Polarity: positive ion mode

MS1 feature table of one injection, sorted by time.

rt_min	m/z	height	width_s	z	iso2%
8.31	568.428	4.7e3	3	1	-
8.31	610.576	4.0e3	3	1	-
8.32	229.142	7.5e3	5	-	-
8.32	217.107	6.9e3	4	-	-
8.32	236.073	5.5e3	3	-	-
8.33	357.137	6.7e3	76	-	-
8.33	335.297	3.9e3	3	-	-
8.37	341.305	1.5e4	3	1	-
8.37	312.091	4.9e3	4	1	22
8.39	236.073	5.7e3	6	1	-
8.39	354.286	5.4e3	12	-	-
8.39	633.150	5.1e3	3	1	-
8.39	220.026	4.6e3	4	-	-
8.42	229.139	7.6e3	3	-	-
8.43	236.070	5.5e3	3	-	-
8.44	217.104	6.9e3	8	-	-
8.44	665.461	4.3e3	17	-	-
8.45	663.453	1.6e4	12	-	-
8.45	685.433	8.5e3	12	1	-
8.46	522.597	2.3e4	4	1	7
8.46	708.505	1.3e4	14	1	11
8.46	217.107	7.6e3	3	-	-
8.46	776.584	5.1e3	3	1	-
8.47	732.557	1.5e4	6	1	-
8.47	737.518	4.9e3	5	1	-
8.48	567.378	7.8e3	3	1	-
8.48	688.533	1.6e4	4	1	8
8.48	693.490	8.7e3	4	1	10
8.50	261.130	7.7e3	22	-	-
8.50	644.508	1.9e4	4	1	8
8.50	649.463	1.5e4	4	1	7
8.51	209.203	1.8e4	2	-	-
8.51	284.298	1.5e4	1	-	-
8.51	280.100	8.3e3	2	-	-
8.51	312.330	7.2e3	1	-	-
8.51	441.352	5.5e3	2	1	-
8.51	248.055	4.1e3	33	-	-
8.51	247.167	4.1e3	40	-	-
8.51	471.332	3.8e3	82	-	-
8.52	600.482	2.1e4	3	1	7
